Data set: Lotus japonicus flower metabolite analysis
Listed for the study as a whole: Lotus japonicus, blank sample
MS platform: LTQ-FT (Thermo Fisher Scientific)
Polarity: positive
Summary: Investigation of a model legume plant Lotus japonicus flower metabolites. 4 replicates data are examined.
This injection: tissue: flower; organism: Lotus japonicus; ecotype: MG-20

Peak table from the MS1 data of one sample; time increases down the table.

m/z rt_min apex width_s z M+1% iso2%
305.156 35.05 4.0e4 3 - - -
478.135 35.05 2.2e4 9 - - -
252.218 35.07 1.5e5 3 - - -
249.206 35.10 4.8e4 7 - - -
266.233 35.10 4.8e4 14 - - -
300.202 35.12 2.1e4 8 - - -
284.207 35.13 1.1e5 20 - - -
432.281 35.16 1.4e4 4 - - -
253.221 35.18 2.9e4 4 - - -
300.202 35.19 1.5e5 2 - - -
249.206 35.23 5.6e4 5 - - -
240.181 35.23 4.3e4 5 - - -
224.185 35.25 1.2e5 3 - - -
271.187 35.25 1.1e5 3 - - -
372.259 35.27 4.8e4 8 - - -
266.233 35.29 4.3e4 8 - - -
478.134 35.29 1.7e4 10 - - -
249.206 35.30 5.3e4 4 - - -
252.217 35.38 4.8e4 18 - - -
566.354 35.38 1.9e4 13 - - -
372.259 35.39 1.1e5 5 - - -
942.515 35.40 5.3e4 17 - - -
714.428 35.43 2.8e4 7 - - -
252.217 35.44 4.9e4 7 - - -
271.188 35.46 1.8e4 23 - - -
373.263 35.50 2.1e4 8 - - -
941.511 35.51 1.1e5 17 - - -
943.517 35.51 1.7e4 16 - - -
300.203 35.52 1.0e5 5 - - -
249.206 35.52 5.3e4 10 - - -
963.494 35.52 1.4e4 17 - - -
266.233 35.55 3.9e4 5 - - -
301.141 35.61 4.3e4 3 - - -
958.538 35.61 3.4e4 10 - - -
285.210 35.63 5.8e4 4 - - -
250.208 35.69 3.9e4 4 - - -
309.119 35.69 4.9e4 5 - - -
664.318 35.71 2.2e4 7 - - -
661.202 35.72 3.4e4 3 - - -
326.150 35.72 2.2e4 13 - - -
959.525 35.72 1.7e4 5 - - -
963.305 35.72 1.3e4 8 - - -
478.134 35.74 2.5e4 16 - - -
354.181 35.75 7.8e4 10 - - -
639.222 35.75 4.6e4 7 - - -
331.105 35.75 2.6e4 9 - - -
266.233 35.77 4.5e4 17 - - -
770.454 35.77 2.1e4 12 - - -
1117.580 35.78 1.9e4 18 - - -
305.157 35.78 1.5e4 9 - - -
300.203 35.83 9.8e4 3 - - -
355.184 35.83 2.4e4 7 - - -
249.206 35.83 4.6e4 4 - - -
260.113 35.83 2.9e4 10 - - -
714.427 35.84 2.4e4 10 - - -
349.185 35.86 2.3e4 3 - - -
300.204 35.87 1.2e5 3 - - -
249.206 35.87 5.4e4 4 1 18 -
294.260 35.87 1.6e4 4 - - -
662.302 35.89 1.5e4 7 - - -
271.188 35.91 1.9e4 24 - - -
372.260 35.93 9.7e4 46 - - -
240.181 35.94 3.4e4 11 - - -
252.217 35.95 4.5e4 7 - - -
495.227 35.95 1.7e4 7 - - -
532.312 35.97 1.5e4 9 - - -
249.206 35.98 5.0e4 6 - - -
240.181 35.98 3.2e4 6 - - -
723.363 35.98 2.1e4 7 - - -
229.143 35.98 1.9e4 8 - - -
501.244 35.98 1.6e4 8 - - -
373.264 36.00 2.1e4 3 - - -
504.280 36.00 3.7e4 13 1 27 -
344.228 36.00 2.1e4 5 - - -
224.185 36.01 9.9e4 3 - - -
344.243 36.01 1.5e4 7 - - -
377.144 36.03 1.7e4 3 - - -
327.217 36.03 1.5e4 11 - - -
285.208 36.04 5.6e4 3 - - -
328.233 36.04 9.2e4 20 - - -
252.217 36.04 4.5e4 4 - - -
309.122 36.06 4.6e4 3 - - -
1085.554 36.06 8.3e4 17 1 64 -
1045.559 36.08 6.2e4 8 1 67 18
775.410 36.08 2.9e4 31 1 47 -
240.180 36.11 3.1e4 4 - - -
1087.560 36.11 2.0e4 15 - - -
207.160 36.12 1.1e5 3 - - -
252.217 36.12 5.1e4 3 - - -
300.202 36.14 1.0e5 3 - - -
266.233 36.14 4.9e4 12 - - -
1117.584 36.15 1.4e4 6 - - -
328.233 36.17 9.2e4 17 - - -
770.455 36.17 2.6e4 21 - - -
249.206 36.18 6.6e4 7 - - -
260.113 36.20 9.5e4 5 - - -
207.161 36.21 1.3e5 3 - - -
252.217 36.21 5.5e4 3 - - -
423.364 36.23 1.9e4 3 - - -
266.233 36.23 6.0e4 7 - - -
271.188 36.23 4.4e4 7 - - -
1434.271 36.23 3.2e4 23 2 108 -
781.476 36.23 2.9e4 13 - - -
925.519 36.23 2.6e4 13 1 53 -
391.285 36.23 1.8e4 41 - - -
798.475 36.25 4.4e4 20 - - -
599.396 36.25 1.9e4 11 - - -
249.206 36.26 8.5e4 5 - - -
617.406 36.26 3.8e4 12 - - -
636.420 36.26 3.0e4 11 - - -
1433.770 36.26 2.5e4 20 1 134 -
782.479 36.26 1.6e4 11 - - -
344.228 36.27 4.9e4 26 - - -
797.471 36.28 8.8e4 21 - - -
441.373 36.28 2.3e4 10 - - -
943.620 36.28 2.2e4 9 - - -
962.504 36.29 7.0e4 24 - - -
635.417 36.29 6.8e4 12 - - -
261.131 36.29 3.0e4 23 - - -
305.157 36.29 2.3e4 23 - - -
256.176 36.30 9.2e4 3 - - -
284.207 36.31 1.1e5 4 - - -
511.754 36.31 3.4e4 27 - - -
929.514 36.32 1.6e4 7 - - -
285.210 36.35 4.4e4 3 - - -
640.392 36.37 2.7e4 7 - - -
249.206 36.40 8.3e4 4 - - -
320.244 36.41 2.8e4 10 - - -
1117.585 36.41 1.7e4 8 1 69 -
968.523 36.41 1.4e4 11 - - -
252.217 36.43 6.8e4 8 - - -
292.212 36.43 2.3e4 9 - - -
964.008 36.43 2.1e4 17 - - -
1089.589 36.43 2.1e4 9 - - -
349.185 36.44 4.2e4 2 - - -
266.233 36.44 7.0e4 6 - - -
271.188 36.44 4.2e4 15 - - -
512.256 36.44 2.1e4 15 - - -
965.474 36.46 1.1e5 4 - - -
207.159 36.46 1.1e5 3 - - -
250.209 36.46 3.8e4 4 - - -
963.005 36.46 7.5e4 24 - - -
970.491 36.46 1.7e4 6 - - -
295.267 36.48 6.0e4 7 - - -
240.181 36.48 4.2e4 17 - - -
963.507 36.49 4.2e4 24 - - -
1027.483 36.49 1.9e4 25 - - -
944.479 36.51 3.9e4 4 - - -
260.113 36.51 3.8e4 11 - - -
388.254 36.53 5.0e4 3 - - -
349.181 36.53 3.1e4 3 - - -
249.206 36.55 7.0e4 4 - - -
987.495 36.58 2.6e4 29 - - -
285.209 36.61 5.3e4 3 - - -
800.429 36.61 3.3e4 6 - - -
261.132 36.66 7.8e4 3 - - -
951.494 36.66 7.1e4 10 1 50 -
974.570 36.66 3.8e4 9 1 64 -
504.746 36.67 2.2e4 7 - - -
1017.564 36.69 3.3e4 20 - - -
289.237 36.69 3.1e4 5 - - -
294.260 36.71 1.5e4 6 - - -
596.328 36.72 2.1e4 7 - - -
261.132 36.74 6.7e4 3 - - -
283.176 36.74 3.9e4 3 - - -
1014.536 36.74 2.5e4 18 - - -
568.370 36.77 2.5e4 9 - - -
551.343 36.77 2.0e4 9 - - -
388.253 36.78 4.8e4 3 - - -
271.189 36.80 1.2e5 3 - - -
789.297 36.80 2.0e4 13 1 47 -
207.157 36.81 1.4e5 3 - - -
1018.568 36.83 1.6e4 20 - - -
271.188 36.86 1.4e5 3 - - -
1013.533 36.86 4.7e4 19 - - -
285.212 36.89 4.8e4 3 - - -
504.281 36.91 3.2e4 2 - - -
975.573 36.91 3.0e4 8 - - -
946.538 36.91 2.1e4 9 - - -
951.493 36.93 9.1e4 9 1 47 15
974.569 36.94 4.4e4 11 - - -
301.137 36.95 2.4e4 2 - - -
266.233 36.96 4.0e4 5 - - -
726.391 37.02 6.4e4 9 1 32 -
249.206 37.05 5.5e4 6 - - -
240.181 37.05 2.9e4 9 - - -
283.174 37.06 3.9e4 3 - - -
329.235 37.06 3.7e4 3 - - -
509.236 37.08 1.7e4 6 - - -
266.233 37.08 4.0e4 6 - - -
285.209 37.09 5.1e4 3 - - -
295.267 37.10 4.1e4 37 - - -
253.220 37.11 2.2e4 3 - - -
504.280 37.11 3.7e4 11 1 22 -
249.206 37.14 4.6e4 4 - - -
253.219 37.17 2.3e4 3 - - -
1047.565 37.17 1.4e4 15 - - -
250.210 37.20 4.0e4 3 - - -
295.267 37.20 3.9e4 5 - - -
252.217 37.22 3.9e4 4 - - -
